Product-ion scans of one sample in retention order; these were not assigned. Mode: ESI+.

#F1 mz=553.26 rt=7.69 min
| m/z | rel. int. |
|---|---|
| 176.92 | 122 |
| 184.07 | 142 |
| 185.08 | 132 |
| 193.05 | 119 |
| 214.15 | 127 |
| 228.23 | 160 |
| 228.82 | 142 |
| 244.23 | 127 |
| 256.26 | 300 |
| 260.58 | 129 |
| 281.25 | 119 |
| 288.15 | 132 |
| 301.69 | 122 |
| 338.94 | 135 |
| 341.18 | 191 |
| 343.19 | 173 |
| 359.19 | 116 |
| 360.20 | 137 |
| 387.17 | 127 |
| 388.29 | 114 |
| 415.30 | 163 |
| 418.34 | 166 |
| 437.04 | 158 |
| 453.23 | 129 |
| 502.32 | 163 |
| 527.28 | 119 |
| 545.95 | 111 |
| 553.25 | 999 |

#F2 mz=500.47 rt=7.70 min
| m/z | rel. int. |
|---|---|
| 105.07 | 155 |
| 132.10 | 294 |
| 135.13 | 182 |
| 144.11 | 162 |
| 146.12 | 192 |
| 171.12 | 155 |
| 184.72 | 142 |
| 203.32 | 182 |
| 227.20 | 175 |
| 244.22 | 580 |
| 245.22 | 142 |
| 245.27 | 152 |
| 262.23 | 138 |
| 273.13 | 189 |
| 283.26 | 999 |
| 285.14 | 149 |
| 285.28 | 149 |
| 341.18 | 179 |
| 378.07 | 182 |
| 387.05 | 149 |
| 406.30 | 159 |
| 421.95 | 165 |
| 426.01 | 209 |
| 430.30 | 149 |
| 438.42 | 149 |
| 444.83 | 149 |
| 485.34 | 155 |
| 500.46 | 500 |

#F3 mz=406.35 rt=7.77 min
| m/z | rel. int. |
|---|---|
| 105.00 | 223 |
| 107.09 | 227 |
| 114.13 | 213 |
| 130.08 | 218 |
| 135.01 | 469 |
| 135.11 | 213 |
| 138.53 | 227 |
| 166.06 | 227 |
| 171.03 | 218 |
| 172.11 | 739 |
| 174.13 | 260 |
| 186.22 | 232 |
| 194.11 | 279 |
| 199.06 | 227 |
| 211.14 | 417 |
| 243.63 | 284 |
| 249.16 | 246 |
| 250.19 | 260 |
| 270.32 | 227 |
| 278.90 | 246 |
| 318.18 | 265 |
| 337.20 | 388 |
| 338.11 | 223 |
| 340.22 | 223 |
| 341.19 | 360 |
| 342.18 | 635 |
| 368.21 | 246 |
| 406.35 | 999 |

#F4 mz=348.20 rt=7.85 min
| m/z | rel. int. |
|---|---|
| 47.83 | 71 |
| 72.91 | 76 |
| 109.62 | 79 |
| 123.12 | 74 |
| 134.34 | 89 |
| 152.53 | 77 |
| 170.02 | 68 |
| 175.03 | 73 |
| 205.96 | 84 |
| 219.17 | 999 |
| 220.17 | 257 |
| 221.18 | 107 |
| 227.18 | 84 |
| 267.06 | 103 |
| 280.14 | 71 |
| 284.30 | 71 |
| 289.67 | 73 |
| 308.10 | 79 |
| 309.20 | 90 |
| 310.82 | 107 |
| 317.15 | 98 |
| 317.67 | 79 |
| 318.14 | 103 |
| 323.19 | 132 |
| 335.15 | 481 |
| 336.16 | 186 |
| 336.19 | 81 |
| 348.20 | 182 |

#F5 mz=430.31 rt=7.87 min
| m/z | rel. int. |
|---|---|
| 107.09 | 397 |
| 135.06 | 354 |
| 161.82 | 390 |
| 167.12 | 361 |
| 175.14 | 361 |
| 213.16 | 361 |
| 227.95 | 390 |
| 260.62 | 432 |
| 261.65 | 390 |
| 273.18 | 383 |
| 275.66 | 425 |
| 287.20 | 354 |
| 295.86 | 369 |
| 318.17 | 425 |
| 341.17 | 510 |
| 348.19 | 361 |
| 376.68 | 411 |
| 380.16 | 354 |
| 380.31 | 390 |
| 381.25 | 354 |
| 387.78 | 397 |
| 393.31 | 446 |
| 398.26 | 354 |
| 404.68 | 425 |
| 409.29 | 794 |
| 420.30 | 453 |
| 427.47 | 475 |
| 430.29 | 999 |

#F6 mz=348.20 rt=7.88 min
| m/z | rel. int. |
|---|---|
| 60.44 | 123 |
| 72.86 | 133 |
| 113.89 | 118 |
| 145.10 | 145 |
| 151.03 | 106 |
| 157.02 | 103 |
| 169.10 | 147 |
| 184.07 | 113 |
| 193.04 | 120 |
| 198.13 | 110 |
| 218.50 | 179 |
| 218.77 | 110 |
| 219.17 | 999 |
| 220.17 | 516 |
| 225.08 | 101 |
| 236.11 | 125 |
| 259.18 | 113 |
| 291.12 | 108 |
| 299.64 | 103 |
| 312.65 | 115 |
| 317.14 | 182 |
| 320.17 | 120 |
| 320.90 | 115 |
| 321.12 | 120 |
| 323.18 | 115 |
| 332.20 | 137 |
| 335.15 | 272 |
| 348.19 | 142 |

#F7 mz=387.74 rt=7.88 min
| m/z | rel. int. |
|---|---|
| 104.10 | 179 |
| 122.03 | 212 |
| 124.99 | 204 |
| 136.93 | 200 |
| 142.02 | 175 |
| 149.02 | 175 |
| 163.15 | 200 |
| 197.06 | 184 |
| 219.17 | 208 |
| 224.10 | 167 |
| 231.14 | 175 |
| 247.22 | 188 |
| 247.71 | 212 |
| 263.20 | 179 |
| 276.16 | 179 |
| 287.23 | 179 |
| 304.26 | 175 |
| 311.19 | 314 |
| 313.15 | 196 |
| 317.11 | 192 |
| 318.90 | 245 |
| 329.19 | 396 |
| 341.18 | 999 |
| 342.18 | 175 |
| 358.30 | 224 |
| 378.27 | 196 |
| 380.76 | 192 |
| 382.24 | 192 |

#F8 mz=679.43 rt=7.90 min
| m/z | rel. int. |
|---|---|
| 105.84 | 164 |
| 110.25 | 133 |
| 129.15 | 150 |
| 157.12 | 141 |
| 184.07 | 999 |
| 202.99 | 141 |
| 222.03 | 150 |
| 239.24 | 127 |
| 299.26 | 135 |
| 301.15 | 127 |
| 313.28 | 220 |
| 327.00 | 127 |
| 364.26 | 150 |
| 411.29 | 135 |
| 501.30 | 138 |
| 518.78 | 133 |
| 525.17 | 192 |
| 525.21 | 127 |
| 550.77 | 135 |
| 581.24 | 754 |
| 582.25 | 299 |
| 583.72 | 130 |
| 637.31 | 268 |
| 638.31 | 277 |
| 676.42 | 155 |
| 677.32 | 141 |
| 677.40 | 466 |
| 679.42 | 827 |

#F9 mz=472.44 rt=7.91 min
| m/z | rel. int. |
|---|---|
| 80.85 | 74 |
| 90.42 | 77 |
| 124.73 | 69 |
| 135.45 | 75 |
| 154.94 | 74 |
| 168.06 | 65 |
| 186.18 | 71 |
| 192.76 | 71 |
| 194.95 | 71 |
| 198.96 | 79 |
| 202.12 | 71 |
| 214.21 | 183 |
| 218.68 | 71 |
| 228.99 | 72 |
| 240.03 | 71 |
| 244.23 | 91 |
| 244.53 | 67 |
| 247.21 | 74 |
| 261.15 | 71 |
| 266.25 | 74 |
| 283.26 | 999 |
| 284.27 | 266 |
| 285.27 | 88 |
| 296.59 | 67 |
| 343.19 | 101 |
| 433.32 | 74 |
| 441.32 | 67 |
| 472.37 | 105 |

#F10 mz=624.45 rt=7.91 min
| m/z | rel. int. |
|---|---|
| 169.10 | 90 |
| 183.12 | 107 |
| 226.95 | 77 |
| 226.96 | 109 |
| 232.02 | 86 |
| 233.07 | 80 |
| 254.25 | 105 |
| 259.19 | 84 |
| 271.16 | 75 |
| 282.29 | 78 |
| 291.02 | 86 |
| 294.17 | 78 |
| 296.15 | 88 |
| 301.28 | 88 |
| 328.32 | 90 |
| 336.18 | 103 |
| 341.18 | 92 |
| 367.20 | 86 |
| 565.34 | 82 |
| 577.10 | 82 |
| 581.28 | 80 |
| 593.22 | 86 |
| 621.37 | 121 |
| 622.08 | 78 |
| 622.37 | 105 |
| 622.50 | 84 |
| 624.36 | 88 |
| 624.44 | 999 |

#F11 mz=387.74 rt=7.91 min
| m/z | rel. int. |
|---|---|
| 115.07 | 151 |
| 133.11 | 144 |
| 137.14 | 180 |
| 147.12 | 751 |
| 147.14 | 158 |
| 175.15 | 180 |
| 286.15 | 201 |
| 287.27 | 183 |
| 293.17 | 273 |
| 297.19 | 158 |
| 313.27 | 147 |
| 321.21 | 155 |
| 324.33 | 172 |
| 326.19 | 147 |
| 329.20 | 151 |
| 330.21 | 190 |
| 332.78 | 205 |
| 341.18 | 999 |
| 342.19 | 295 |
| 343.15 | 194 |
| 344.18 | 248 |
| 355.18 | 155 |
| 363.21 | 158 |
| 365.53 | 147 |
| 365.64 | 223 |
| 366.22 | 162 |
| 374.64 | 158 |
| 378.26 | 158 |

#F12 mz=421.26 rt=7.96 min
| m/z | rel. int. |
|---|---|
| 72.94 | 159 |
| 92.07 | 145 |
| 121.53 | 209 |
| 123.12 | 134 |
| 137.24 | 150 |
| 147.11 | 999 |
| 147.15 | 142 |
| 150.04 | 170 |
| 153.05 | 134 |
| 156.04 | 184 |
| 171.07 | 206 |
| 180.96 | 209 |
| 187.03 | 136 |
| 233.08 | 134 |
| 240.78 | 145 |
| 243.64 | 167 |
| 247.65 | 139 |
| 252.64 | 281 |
| 253.65 | 167 |
| 270.39 | 150 |
| 274.67 | 159 |
| 281.11 | 134 |
| 282.26 | 136 |
| 295.27 | 136 |
| 343.19 | 353 |
| 343.24 | 161 |
| 367.20 | 136 |
| 374.98 | 139 |

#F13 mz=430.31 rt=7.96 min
| m/z | rel. int. |
|---|---|
| 145.56 | 247 |
| 179.97 | 284 |
| 181.12 | 263 |
| 182.08 | 258 |
| 184.07 | 258 |
| 194.11 | 337 |
| 227.75 | 263 |
| 242.64 | 252 |
| 245.23 | 268 |
| 246.14 | 247 |
| 258.64 | 279 |
| 259.16 | 284 |
| 259.99 | 268 |
| 267.15 | 284 |
| 270.58 | 289 |
| 289.67 | 263 |
| 317.19 | 379 |
| 318.77 | 268 |
| 327.23 | 337 |
| 335.23 | 300 |
| 355.22 | 279 |
| 360.12 | 410 |
| 364.91 | 263 |
| 405.23 | 410 |
| 409.28 | 484 |
| 409.74 | 263 |
| 409.79 | 352 |
| 430.29 | 999 |

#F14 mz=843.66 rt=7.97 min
| m/z | rel. int. |
|---|---|
| 98.10 | 121 |
| 131.15 | 124 |
| 184.07 | 999 |
| 185.07 | 142 |
| 193.19 | 176 |
| 204.08 | 158 |
| 228.05 | 195 |
| 244.99 | 145 |
| 274.24 | 130 |
| 330.26 | 152 |
| 362.28 | 136 |
| 419.28 | 124 |
| 434.24 | 152 |
| 452.34 | 145 |
| 508.14 | 136 |
| 528.53 | 133 |
| 583.50 | 124 |
| 677.58 | 155 |
| 688.73 | 133 |
| 734.88 | 130 |
| 776.54 | 124 |
| 777.55 | 139 |
| 778.42 | 127 |
| 780.59 | 130 |
| 784.59 | 315 |
| 785.57 | 300 |
| 843.65 | 303 |
| 843.74 | 124 |

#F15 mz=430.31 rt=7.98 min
| m/z | rel. int. |
|---|---|
| 109.10 | 248 |
| 133.11 | 270 |
| 139.08 | 301 |
| 147.11 | 476 |
| 199.07 | 248 |
| 205.20 | 344 |
| 225.97 | 259 |
| 226.95 | 402 |
| 231.62 | 370 |
| 247.15 | 270 |
| 257.18 | 275 |
| 259.98 | 296 |
| 261.65 | 243 |
| 294.21 | 275 |
| 331.27 | 259 |
| 341.31 | 280 |
| 351.30 | 259 |
| 355.59 | 270 |
| 367.20 | 296 |
| 376.24 | 270 |
| 377.15 | 280 |
| 386.66 | 275 |
| 387.22 | 270 |
| 396.78 | 291 |
| 399.25 | 270 |
| 400.78 | 243 |
| 402.27 | 444 |
| 430.29 | 999 |

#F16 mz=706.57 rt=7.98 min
| m/z | rel. int. |
|---|---|
| 99.26 | 56 |
| 106.50 | 53 |
| 108.77 | 55 |
| 184.07 | 999 |
| 184.10 | 74 |
| 185.07 | 94 |
| 204.09 | 58 |
| 238.16 | 54 |
| 294.93 | 58 |
| 313.28 | 65 |
| 364.27 | 53 |
| 396.78 | 58 |
| 399.21 | 63 |
| 421.31 | 65 |
| 430.31 | 54 |
| 463.29 | 60 |
| 466.25 | 55 |
| 625.76 | 61 |
| 645.44 | 61 |
| 650.99 | 60 |
| 662.29 | 93 |
| 667.21 | 55 |
| 703.48 | 69 |
| 703.53 | 51 |
| 703.57 | 59 |
| 704.53 | 187 |
| 706.42 | 59 |
| 706.57 | 205 |

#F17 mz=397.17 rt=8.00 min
| m/z | rel. int. |
|---|---|
| 83.59 | 197 |
| 105.01 | 208 |
| 136.81 | 189 |
| 139.11 | 197 |
| 147.12 | 999 |
| 148.12 | 316 |
| 165.04 | 177 |
| 184.24 | 255 |
| 187.15 | 189 |
| 189.17 | 181 |
| 213.17 | 212 |
| 223.14 | 181 |
| 264.15 | 177 |
| 293.18 | 181 |
| 296.22 | 189 |
| 315.16 | 420 |
| 329.25 | 181 |
| 331.31 | 204 |
| 345.17 | 201 |
| 346.18 | 193 |
| 349.74 | 208 |
| 356.16 | 201 |
| 356.64 | 224 |
| 365.15 | 208 |
| 365.30 | 189 |
| 373.15 | 193 |
| 374.14 | 212 |
| 381.31 | 224 |

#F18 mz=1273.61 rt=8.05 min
| m/z | rel. int. |
|---|---|
| 104.11 | 103 |
| 242.60 | 88 |
| 463.88 | 91 |
| 491.32 | 166 |
| 493.81 | 108 |
| 568.62 | 83 |
| 573.16 | 83 |
| 591.52 | 98 |
| 624.96 | 83 |
| 633.44 | 111 |
| 635.37 | 86 |
| 635.45 | 121 |
| 636.37 | 83 |
| 637.32 | 197 |
| 637.42 | 999 |
| 638.29 | 141 |
| 638.42 | 507 |
| 638.50 | 220 |
| 638.55 | 116 |
| 639.51 | 116 |
| 639.55 | 96 |
| 640.43 | 93 |
| 641.42 | 93 |
| 655.74 | 101 |
| 659.28 | 88 |
| 707.28 | 116 |
| 1081.41 | 91 |
| 1212.66 | 96 |

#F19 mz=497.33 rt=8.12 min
| m/z | rel. int. |
|---|---|
| 155.98 | 307 |
| 175.14 | 277 |
| 180.96 | 266 |
| 200.21 | 230 |
| 207.10 | 236 |
| 221.11 | 241 |
| 222.13 | 215 |
| 228.92 | 225 |
| 245.58 | 215 |
| 253.20 | 282 |
| 256.12 | 220 |
| 268.25 | 215 |
| 278.15 | 333 |
| 284.26 | 215 |
| 299.26 | 236 |
| 300.89 | 236 |
| 301.21 | 256 |
| 335.22 | 353 |
| 339.03 | 241 |
| 342.24 | 266 |
| 356.23 | 277 |
| 371.25 | 410 |
| 381.29 | 225 |
| 387.70 | 282 |
| 389.59 | 236 |
| 402.19 | 220 |
| 430.84 | 220 |
| 497.32 | 999 |

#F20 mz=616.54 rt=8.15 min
| m/z | rel. int. |
|---|---|
| 213.15 | 232 |
| 219.12 | 242 |
| 219.18 | 682 |
| 220.17 | 228 |
| 237.13 | 257 |
| 237.22 | 237 |
| 250.17 | 218 |
| 251.09 | 252 |
| 259.17 | 228 |
| 281.20 | 237 |
| 284.30 | 673 |
| 285.22 | 282 |
| 331.21 | 213 |
| 338.34 | 796 |
| 355.17 | 218 |
| 357.23 | 267 |
| 400.07 | 252 |
| 402.43 | 341 |
| 407.35 | 277 |
| 408.77 | 218 |
| 422.34 | 267 |
| 425.15 | 218 |
| 428.24 | 237 |
| 435.30 | 223 |
| 546.21 | 252 |
| 606.19 | 237 |
| 613.42 | 228 |
| 616.53 | 999 |

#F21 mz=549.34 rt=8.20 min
| m/z | rel. int. |
|---|---|
| 141.16 | 248 |
| 207.06 | 264 |
| 219.41 | 274 |
| 238.14 | 269 |
| 242.00 | 285 |
| 244.22 | 316 |
| 244.24 | 331 |
| 270.15 | 290 |
| 272.26 | 740 |
| 278.17 | 295 |
| 288.65 | 285 |
| 313.20 | 254 |
| 322.12 | 310 |
| 322.20 | 305 |
| 338.24 | 269 |
| 361.21 | 342 |
| 377.19 | 430 |
| 378.24 | 280 |
| 402.77 | 259 |
| 404.27 | 310 |
| 437.21 | 579 |
| 476.22 | 658 |
| 489.32 | 352 |
| 490.35 | 285 |
| 503.25 | 362 |
| 521.25 | 461 |
| 549.25 | 694 |
| 549.34 | 999 |

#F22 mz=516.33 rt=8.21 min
| m/z | rel. int. |
|---|---|
| 91.05 | 73 |
| 167.08 | 77 |
| 176.11 | 69 |
| 202.12 | 193 |
| 205.12 | 78 |
| 230.12 | 249 |
| 231.12 | 77 |
| 248.13 | 388 |
| 257.26 | 105 |
| 261.15 | 70 |
| 266.14 | 420 |
| 267.14 | 115 |
| 278.61 | 74 |
| 285.29 | 87 |
| 341.18 | 75 |
| 344.18 | 126 |
| 400.24 | 116 |
| 404.20 | 112 |
| 404.24 | 93 |
| 405.21 | 91 |
| 456.30 | 271 |
| 457.31 | 86 |
| 458.31 | 99 |
| 465.23 | 71 |
| 467.25 | 82 |
| 514.52 | 75 |
| 516.27 | 90 |
| 516.33 | 999 |

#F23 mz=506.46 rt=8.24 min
| m/z | rel. int. |
|---|---|
| 93.36 | 61 |
| 102.06 | 59 |
| 125.02 | 44 |
| 139.33 | 43 |
| 151.39 | 57 |
| 160.09 | 53 |
| 161.32 | 52 |
| 183.11 | 52 |
| 198.12 | 52 |
| 200.03 | 44 |
| 200.20 | 708 |
| 201.21 | 134 |
| 202.20 | 43 |
| 223.06 | 47 |
| 228.23 | 999 |
| 229.23 | 103 |
| 245.17 | 65 |
| 249.11 | 50 |
| 256.26 | 62 |
| 256.29 | 48 |
| 361.25 | 47 |
| 370.21 | 46 |
| 404.21 | 49 |
| 409.93 | 50 |
| 504.33 | 71 |
| 504.41 | 52 |
| 506.32 | 52 |
| 506.45 | 480 |

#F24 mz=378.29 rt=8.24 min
| m/z | rel. int. |
|---|---|
| 109.10 | 248 |
| 112.03 | 416 |
| 139.15 | 130 |
| 157.09 | 125 |
| 166.00 | 135 |
| 166.97 | 128 |
| 184.07 | 171 |
| 196.13 | 149 |
| 205.04 | 132 |
| 217.15 | 159 |
| 219.81 | 128 |
| 223.05 | 260 |
| 224.05 | 214 |
| 226.15 | 123 |
| 244.14 | 125 |
| 245.16 | 999 |
| 245.66 | 359 |
| 253.20 | 123 |
| 254.17 | 190 |
| 255.16 | 128 |
| 276.16 | 176 |
| 293.24 | 128 |
| 323.22 | 193 |
| 341.24 | 144 |
| 341.31 | 132 |
| 359.24 | 217 |
| 360.24 | 147 |
| 378.29 | 390 |

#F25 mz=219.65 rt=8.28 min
| m/z | rel. int. |
|---|---|
| 101.83 | 261 |
| 105.01 | 283 |
| 112.99 | 268 |
| 129.12 | 418 |
| 131.00 | 999 |
| 136.12 | 343 |
| 149.01 | 328 |
| 154.99 | 291 |
| 156.98 | 373 |
| 161.10 | 298 |
| 187.46 | 75 |

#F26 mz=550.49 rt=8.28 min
| m/z | rel. int. |
|---|---|
| 104.11 | 179 |
| 109.06 | 95 |
| 142.38 | 101 |
| 146.42 | 101 |
| 202.17 | 89 |
| 204.53 | 89 |
| 242.02 | 87 |
| 244.15 | 85 |
| 244.23 | 832 |
| 245.23 | 179 |
| 272.26 | 370 |
| 281.63 | 99 |
| 301.20 | 85 |
| 308.26 | 103 |
| 323.19 | 104 |
| 341.18 | 156 |
| 343.19 | 95 |
| 347.15 | 89 |
| 370.83 | 97 |
| 377.20 | 112 |
| 473.40 | 91 |
| 476.22 | 110 |
| 489.31 | 148 |
| 504.24 | 140 |
| 538.61 | 103 |
| 550.34 | 93 |
| 550.48 | 999 |
| 550.56 | 129 |

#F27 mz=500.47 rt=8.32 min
| m/z | rel. int. |
|---|---|
| 123.12 | 59 |
| 128.41 | 59 |
| 142.61 | 58 |
| 158.96 | 61 |
| 161.96 | 55 |
| 178.38 | 59 |
| 205.16 | 66 |
| 214.22 | 67 |
| 229.23 | 78 |
| 242.25 | 57 |
| 255.23 | 189 |
| 256.29 | 65 |
| 283.26 | 751 |
| 284.27 | 88 |
| 299.28 | 61 |
| 311.29 | 999 |
| 312.30 | 210 |
| 322.86 | 78 |
| 359.24 | 107 |
| 372.28 | 67 |
| 390.75 | 73 |
| 438.33 | 58 |
| 443.26 | 92 |
| 444.32 | 61 |
| 452.44 | 84 |
| 498.45 | 94 |
| 500.39 | 73 |
| 500.46 | 133 |

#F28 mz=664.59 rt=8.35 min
| m/z | rel. int. |
|---|---|
| 76.38 | 105 |
| 97.10 | 188 |
| 111.11 | 119 |
| 119.09 | 107 |
| 184.07 | 110 |
| 211.20 | 114 |
| 218.14 | 105 |
| 219.21 | 116 |
| 237.22 | 119 |
| 255.24 | 103 |
| 268.12 | 114 |
| 298.09 | 110 |
| 306.29 | 114 |
| 325.17 | 103 |
| 362.17 | 159 |
| 366.01 | 112 |
| 378.28 | 103 |
| 381.30 | 999 |
| 382.30 | 627 |
| 405.21 | 112 |
| 415.20 | 114 |
| 437.84 | 116 |
| 521.49 | 632 |
| 522.50 | 242 |
| 527.19 | 103 |
| 657.30 | 114 |
| 661.39 | 110 |
| 661.55 | 121 |

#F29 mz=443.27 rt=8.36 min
| m/z | rel. int. |
|---|---|
| 138.53 | 144 |
| 145.10 | 194 |
| 149.01 | 174 |
| 156.14 | 197 |
| 158.99 | 150 |
| 181.79 | 174 |
| 183.11 | 157 |
| 184.07 | 164 |
| 199.07 | 147 |
| 244.64 | 167 |
| 253.18 | 170 |
| 263.27 | 167 |
| 271.24 | 147 |
| 276.15 | 180 |
| 289.69 | 160 |
| 295.19 | 164 |
| 323.22 | 632 |
| 323.28 | 180 |
| 341.24 | 772 |
| 341.54 | 144 |
| 342.24 | 200 |
| 357.51 | 150 |
| 359.25 | 999 |
| 364.26 | 144 |
| 393.29 | 187 |
| 397.26 | 147 |
| 433.19 | 144 |
| 441.23 | 164 |

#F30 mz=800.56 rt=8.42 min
| m/z | rel. int. |
|---|---|
| 49.65 | 36 |
| 50.27 | 42 |
| 56.54 | 35 |
| 58.57 | 35 |
| 87.62 | 48 |
| 101.89 | 34 |
| 125.00 | 39 |
| 146.98 | 34 |
| 165.00 | 33 |
| 184.07 | 999 |
| 184.39 | 33 |
| 185.07 | 89 |
| 185.11 | 33 |
| 187.02 | 36 |
| 200.79 | 42 |
| 421.29 | 32 |
| 538.31 | 38 |
| 591.77 | 32 |
| 617.49 | 48 |
| 704.07 | 32 |
| 724.78 | 33 |
| 741.48 | 155 |
| 742.48 | 161 |
| 743.50 | 34 |
| 787.60 | 38 |
| 797.61 | 37 |
| 798.59 | 129 |
| 800.55 | 97 |

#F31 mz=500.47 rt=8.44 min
| m/z | rel. int. |
|---|---|
| 55.51 | 46 |
| 67.27 | 51 |
| 72.49 | 44 |
| 122.18 | 49 |
| 122.35 | 49 |
| 180.96 | 46 |
| 188.64 | 44 |
| 228.23 | 48 |
| 240.59 | 51 |
| 242.25 | 64 |
| 249.11 | 126 |
| 250.10 | 45 |
| 255.23 | 87 |
| 256.26 | 115 |
| 257.27 | 48 |
| 269.25 | 78 |
| 270.26 | 48 |
| 274.27 | 80 |
| 283.26 | 226 |
| 285.35 | 43 |
| 289.63 | 43 |
| 297.28 | 43 |
| 300.90 | 51 |
| 311.19 | 43 |
| 311.29 | 999 |
| 312.30 | 233 |
| 498.48 | 138 |
| 500.47 | 75 |

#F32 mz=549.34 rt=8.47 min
| m/z | rel. int. |
|---|---|
| 66.49 | 149 |
| 131.86 | 149 |
| 179.07 | 174 |
| 184.07 | 291 |
| 185.08 | 228 |
| 197.09 | 218 |
| 212.88 | 177 |
| 225.07 | 262 |
| 225.11 | 174 |
| 251.12 | 149 |
| 270.23 | 149 |
| 280.16 | 155 |
| 295.89 | 177 |
| 296.25 | 149 |
| 335.25 | 164 |
| 376.19 | 266 |
| 377.18 | 145 |
| 402.77 | 149 |
| 411.28 | 164 |
| 412.32 | 152 |
| 433.26 | 212 |
| 437.21 | 247 |
| 459.34 | 155 |
| 484.38 | 149 |
| 489.32 | 525 |
| 490.33 | 430 |
| 493.27 | 221 |
| 549.34 | 999 |

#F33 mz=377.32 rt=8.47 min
| m/z | rel. int. |
|---|---|
| 54.95 | 500 |
| 107.08 | 336 |
| 107.96 | 350 |
| 109.07 | 313 |
| 111.13 | 313 |
| 111.51 | 388 |
| 119.85 | 306 |
| 123.12 | 418 |
| 155.08 | 313 |
| 157.10 | 999 |
| 158.10 | 328 |
| 159.11 | 745 |
| 163.15 | 365 |
| 166.07 | 388 |
| 169.10 | 343 |
| 171.11 | 365 |
| 183.12 | 380 |
| 184.07 | 447 |
| 185.13 | 320 |
| 197.12 | 507 |
| 199.15 | 336 |
| 237.15 | 343 |
| 248.11 | 320 |
| 251.18 | 455 |
| 263.14 | 358 |
| 347.12 | 306 |
| 375.18 | 320 |
| 377.32 | 581 |

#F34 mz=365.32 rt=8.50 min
| m/z | rel. int. |
|---|---|
| 53.57 | 281 |
| 58.92 | 446 |
| 59.27 | 291 |
| 95.08 | 242 |
| 105.07 | 437 |
| 109.00 | 301 |
| 109.10 | 999 |
| 124.01 | 446 |
| 129.07 | 340 |
| 134.22 | 437 |
| 140.99 | 388 |
| 149.03 | 456 |
| 150.02 | 514 |
| 154.94 | 378 |
| 157.10 | 747 |
| 159.12 | 340 |
| 171.06 | 369 |
| 173.13 | 369 |
| 184.08 | 320 |
| 191.07 | 504 |
| 198.52 | 301 |
| 251.08 | 271 |
| 265.20 | 359 |
| 282.88 | 378 |
| 289.62 | 446 |
| 305.21 | 310 |
| 312.33 | 504 |
| 365.31 | 271 |

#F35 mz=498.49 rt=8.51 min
| m/z | rel. int. |
|---|---|
| 158.96 | 251 |
| 170.19 | 161 |
| 184.07 | 139 |
| 198.22 | 142 |
| 212.84 | 210 |
| 214.22 | 274 |
| 228.23 | 338 |
| 242.25 | 541 |
| 251.19 | 142 |
| 254.27 | 148 |
| 255.24 | 148 |
| 256.27 | 599 |
| 261.00 | 142 |
| 269.24 | 335 |
| 270.28 | 268 |
| 270.64 | 142 |
| 283.27 | 409 |
| 284.26 | 168 |
| 287.47 | 158 |
| 294.40 | 171 |
| 297.28 | 290 |
| 311.29 | 774 |
| 312.30 | 374 |
| 325.32 | 145 |
| 361.26 | 180 |
| 425.36 | 168 |
| 498.39 | 142 |
| 498.49 | 999 |

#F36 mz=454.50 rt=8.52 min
| m/z | rel. int. |
|---|---|
| 48.26 | 230 |
| 55.80 | 277 |
| 75.51 | 220 |
| 82.10 | 298 |
| 104.90 | 256 |
| 122.69 | 209 |
| 138.53 | 303 |
| 151.27 | 298 |
| 168.53 | 282 |
| 184.07 | 235 |
| 200.19 | 230 |
| 212.24 | 256 |
| 228.24 | 309 |
| 230.25 | 732 |
| 241.31 | 230 |
| 242.92 | 246 |
| 247.13 | 220 |
| 252.66 | 241 |
| 258.28 | 999 |
| 259.28 | 324 |
| 277.18 | 282 |
| 283.25 | 256 |
| 284.30 | 241 |
| 285.26 | 235 |
| 303.20 | 214 |
| 341.18 | 293 |
| 452.34 | 251 |
| 454.49 | 272 |

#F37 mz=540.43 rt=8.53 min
| m/z | rel. int. |
|---|---|
| 116.07 | 122 |
| 135.00 | 185 |
| 141.53 | 160 |
| 151.08 | 138 |
| 182.09 | 116 |
| 184.08 | 154 |
| 212.24 | 160 |
| 219.18 | 160 |
| 256.28 | 145 |
| 258.24 | 151 |
| 269.24 | 119 |
| 271.13 | 141 |
| 286.26 | 129 |
| 305.92 | 129 |
| 311.29 | 361 |
| 342.19 | 192 |
| 343.18 | 119 |
| 360.89 | 119 |
| 372.76 | 154 |
| 403.10 | 129 |
| 415.24 | 170 |
| 445.88 | 129 |
| 449.33 | 129 |
| 501.28 | 157 |
| 537.33 | 141 |
| 537.39 | 151 |
| 540.43 | 999 |
| 540.49 | 132 |

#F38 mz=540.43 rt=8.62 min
| m/z | rel. int. |
|---|---|
| 56.55 | 224 |
| 80.07 | 158 |
| 97.40 | 177 |
| 123.04 | 162 |
| 149.05 | 193 |
| 168.08 | 208 |
| 169.09 | 185 |
| 173.66 | 185 |
| 179.07 | 162 |
| 184.07 | 170 |
| 184.14 | 154 |
| 220.93 | 189 |
| 240.20 | 174 |
| 242.27 | 181 |
| 256.26 | 494 |
| 258.14 | 170 |
| 310.60 | 177 |
| 312.32 | 174 |
| 326.29 | 174 |
| 328.34 | 201 |
| 420.73 | 189 |
| 478.50 | 174 |
| 495.51 | 189 |
| 531.69 | 181 |
| 537.78 | 189 |
| 537.96 | 158 |
| 540.26 | 166 |
| 540.42 | 999 |

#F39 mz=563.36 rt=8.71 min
| m/z | rel. int. |
|---|---|
| 100.11 | 245 |
| 106.07 | 214 |
| 109.10 | 229 |
| 142.93 | 240 |
| 148.82 | 219 |
| 158.96 | 270 |
| 166.06 | 240 |
| 179.07 | 556 |
| 197.08 | 632 |
| 198.09 | 280 |
| 226.96 | 290 |
| 236.12 | 352 |
| 239.09 | 367 |
| 257.10 | 260 |
| 278.11 | 235 |
| 322.63 | 224 |
| 341.76 | 347 |
| 381.85 | 219 |
| 391.21 | 352 |
| 402.76 | 219 |
| 448.27 | 525 |
| 451.26 | 235 |
| 461.30 | 240 |
| 547.38 | 219 |
| 560.39 | 280 |
| 561.39 | 265 |
| 563.36 | 999 |
| 563.53 | 224 |

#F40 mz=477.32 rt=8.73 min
| m/z | rel. int. |
|---|---|
| 45.35 | 144 |
| 149.07 | 144 |
| 153.05 | 439 |
| 155.05 | 128 |
| 169.09 | 164 |
| 171.08 | 154 |
| 180.10 | 141 |
| 188.06 | 151 |
| 193.04 | 197 |
| 226.05 | 121 |
| 235.16 | 102 |
| 253.07 | 403 |
| 256.29 | 98 |
| 294.17 | 102 |
| 304.15 | 118 |
| 305.17 | 151 |
| 317.15 | 124 |
| 344.19 | 118 |
| 365.19 | 468 |
| 366.20 | 118 |
| 367.19 | 174 |
| 417.31 | 144 |
| 450.50 | 115 |
| 459.35 | 108 |
| 475.26 | 105 |
| 475.31 | 138 |
| 475.57 | 108 |
| 477.32 | 999 |

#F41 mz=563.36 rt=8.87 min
| m/z | rel. int. |
|---|---|
| 123.94 | 99 |
| 129.05 | 161 |
| 179.06 | 176 |
| 184.07 | 97 |
| 190.12 | 97 |
| 197.08 | 346 |
| 199.09 | 138 |
| 226.95 | 159 |
| 236.13 | 203 |
| 239.11 | 102 |
| 252.27 | 95 |
| 279.19 | 106 |
| 305.16 | 108 |
| 309.34 | 97 |
| 336.13 | 113 |
| 336.33 | 97 |
| 388.25 | 194 |
| 391.21 | 122 |
| 448.27 | 270 |
| 449.28 | 184 |
| 451.22 | 198 |
| 452.35 | 99 |
| 500.37 | 282 |
| 501.39 | 145 |
| 503.33 | 113 |
| 560.39 | 999 |
| 561.40 | 524 |
| 563.36 | 591 |

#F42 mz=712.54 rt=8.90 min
| m/z | rel. int. |
|---|---|
| 121.10 | 129 |
| 159.12 | 138 |
| 176.33 | 101 |
| 184.07 | 999 |
| 185.08 | 116 |
| 231.21 | 90 |
| 243.21 | 205 |
| 260.24 | 262 |
| 261.22 | 194 |
| 261.23 | 184 |
| 262.24 | 135 |
| 272.26 | 116 |
| 280.26 | 112 |
| 286.24 | 91 |
| 335.26 | 208 |
| 337.28 | 101 |
| 365.29 | 91 |
| 368.31 | 249 |
| 369.31 | 99 |
| 514.45 | 90 |
| 532.47 | 161 |
| 533.47 | 104 |
| 653.46 | 138 |
| 678.51 | 111 |
| 694.54 | 93 |
| 710.59 | 177 |
| 712.54 | 99 |
| 712.58 | 91 |

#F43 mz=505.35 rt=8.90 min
| m/z | rel. int. |
|---|---|
| 75.22 | 90 |
| 143.75 | 73 |
| 165.05 | 77 |
| 165.26 | 80 |
| 167.10 | 70 |
| 169.09 | 78 |
| 184.08 | 96 |
| 195.12 | 64 |
| 195.40 | 85 |
| 196.12 | 67 |
| 200.43 | 73 |
| 217.08 | 202 |
| 225.10 | 80 |
| 249.11 | 999 |
| 250.11 | 155 |
| 251.10 | 73 |
| 290.77 | 72 |
| 311.09 | 64 |
| 371.20 | 65 |
| 392.29 | 72 |
| 403.22 | 75 |
| 415.25 | 77 |
| 442.56 | 93 |
| 459.34 | 65 |
| 494.37 | 73 |
| 502.40 | 72 |
| 503.41 | 103 |
| 505.35 | 512 |

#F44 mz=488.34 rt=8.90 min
| m/z | rel. int. |
|---|---|
| 158.97 | 338 |
| 167.58 | 298 |
| 226.96 | 379 |
| 240.90 | 427 |
| 240.93 | 314 |
| 259.26 | 338 |
| 304.16 | 355 |
| 315.23 | 355 |
| 373.24 | 338 |
| 375.30 | 314 |
| 375.35 | 322 |
| 378.26 | 363 |
| 381.36 | 306 |
| 384.16 | 274 |
| 405.23 | 250 |
| 408.37 | 258 |
| 423.33 | 346 |
| 430.41 | 274 |
| 447.33 | 250 |
| 448.32 | 290 |
| 459.24 | 363 |
| 484.64 | 282 |
| 485.24 | 290 |
| 485.39 | 274 |
| 486.40 | 314 |
| 486.47 | 266 |
| 488.33 | 999 |
| 488.46 | 306 |

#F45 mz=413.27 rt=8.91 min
| m/z | rel. int. |
|---|---|
| 46.10 | 134 |
| 91.74 | 120 |
| 97.10 | 115 |
| 140.97 | 164 |
| 148.55 | 123 |
| 149.61 | 172 |
| 153.12 | 145 |
| 159.12 | 148 |
| 171.00 | 542 |
| 171.58 | 148 |
| 184.07 | 493 |
| 189.01 | 493 |
| 190.01 | 118 |
| 197.13 | 137 |
| 201.01 | 120 |
| 211.15 | 118 |
| 213.02 | 145 |
| 249.11 | 118 |
| 251.15 | 150 |
| 267.66 | 131 |
| 283.12 | 148 |
| 294.33 | 123 |
| 301.14 | 999 |
| 302.14 | 205 |
| 341.17 | 244 |
| 361.20 | 170 |
| 388.04 | 115 |
| 413.27 | 340 |

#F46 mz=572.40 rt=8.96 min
| m/z | rel. int. |
|---|---|
| 64.37 | 68 |
| 147.12 | 96 |
| 176.79 | 87 |
| 197.08 | 78 |
| 203.12 | 71 |
| 242.24 | 77 |
| 248.13 | 262 |
| 253.07 | 71 |
| 266.04 | 69 |
| 266.14 | 215 |
| 276.26 | 78 |
| 278.21 | 68 |
| 282.39 | 74 |
| 283.26 | 88 |
| 283.28 | 112 |
| 287.27 | 72 |
| 300.29 | 87 |
| 311.29 | 78 |
| 398.79 | 69 |
| 400.24 | 128 |
| 430.82 | 69 |
| 460.27 | 472 |
| 461.27 | 143 |
| 512.37 | 124 |
| 513.37 | 81 |
| 570.55 | 141 |
| 572.39 | 999 |
| 572.52 | 130 |

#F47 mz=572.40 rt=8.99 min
| m/z | rel. int. |
|---|---|
| 98.12 | 52 |
| 175.11 | 63 |
| 202.12 | 70 |
| 239.10 | 45 |
| 248.13 | 254 |
| 249.13 | 55 |
| 266.14 | 370 |
| 267.14 | 42 |
| 283.26 | 55 |
| 283.33 | 46 |
| 288.11 | 46 |
| 300.29 | 73 |
| 317.17 | 48 |
| 318.18 | 42 |
| 400.24 | 80 |
| 401.25 | 42 |
| 401.26 | 59 |
| 411.29 | 42 |
| 460.27 | 137 |
| 461.27 | 116 |
| 462.26 | 59 |
| 508.50 | 55 |
| 512.37 | 295 |
| 512.44 | 43 |
| 513.37 | 66 |
| 570.54 | 164 |
| 572.39 | 999 |
| 572.53 | 59 |

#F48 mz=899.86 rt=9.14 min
| m/z | rel. int. |
|---|---|
| 107.60 | 80 |
| 184.07 | 93 |
| 226.95 | 121 |
| 284.29 | 65 |
| 350.15 | 65 |
| 358.18 | 77 |
| 363.15 | 77 |
| 398.18 | 77 |
| 418.76 | 67 |
| 433.29 | 59 |
| 445.36 | 78 |
| 447.36 | 75 |
| 487.36 | 64 |
| 496.36 | 65 |
| 562.51 | 999 |
| 563.52 | 458 |
| 564.52 | 180 |
| 565.49 | 61 |
| 641.56 | 81 |
| 655.51 | 72 |
| 706.51 | 61 |
| 733.56 | 62 |
| 760.60 | 72 |
| 764.52 | 74 |
| 821.79 | 69 |
| 829.54 | 62 |
| 831.68 | 68 |
| 899.62 | 61 |

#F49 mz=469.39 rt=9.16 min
| m/z | rel. int. |
|---|---|
| 80.00 | 75 |
| 163.78 | 48 |
| 172.11 | 50 |
| 181.04 | 66 |
| 189.13 | 73 |
| 220.95 | 81 |
| 267.81 | 65 |
| 277.14 | 53 |
| 279.18 | 85 |
| 287.04 | 58 |
| 297.81 | 68 |
| 323.35 | 63 |
| 341.14 | 55 |
| 347.31 | 45 |
| 355.00 | 66 |
| 355.41 | 71 |
| 356.05 | 68 |
| 359.77 | 70 |
| 384.27 | 80 |
| 408.66 | 68 |
| 409.22 | 48 |
| 429.27 | 81 |
| 435.38 | 71 |
| 467.36 | 51 |
| 467.81 | 85 |
| 469.29 | 83 |
| 469.39 | 999 |
| 469.45 | 65 |

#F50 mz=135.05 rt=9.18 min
| m/z | rel. int. |
|---|---|
| 54.87 | 300 |
| 73.10 | 53 |
| 95.35 | 44 |
| 106.07 | 999 |
| 120.07 | 336 |
| 121.09 | 336 |
| 123.21 | 88 |

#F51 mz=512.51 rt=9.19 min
| m/z | rel. int. |
|---|---|
| 72.52 | 166 |
| 109.10 | 235 |
| 109.62 | 158 |
| 117.06 | 202 |
| 143.14 | 202 |
| 175.88 | 218 |
| 178.07 | 210 |
| 184.07 | 404 |
| 205.16 | 158 |
| 228.23 | 158 |
| 229.23 | 182 |
| 237.22 | 158 |
| 237.56 | 210 |
| 240.27 | 178 |
| 245.11 | 178 |
| 254.29 | 170 |
| 256.26 | 999 |
| 257.27 | 263 |
| 268.25 | 166 |
| 274.28 | 154 |
| 275.28 | 162 |
| 283.26 | 570 |
| 284.26 | 182 |
| 312.86 | 174 |
| 329.12 | 162 |
| 479.50 | 376 |
| 481.33 | 170 |
| 512.51 | 449 |

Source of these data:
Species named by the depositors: Bryozoan and Tunicates
MS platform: maXis
Preparation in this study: Invertebrate extracts analysed by UPLC-MS/MS on a maXis instrument.
Study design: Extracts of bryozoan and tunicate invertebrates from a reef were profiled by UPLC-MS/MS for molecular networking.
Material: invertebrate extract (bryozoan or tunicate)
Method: UPLC-MS/MS, maXis
Title: Moorea Reef Invertebrate Interactions UPLC MS/MS
Tags: SILAC, Yeast
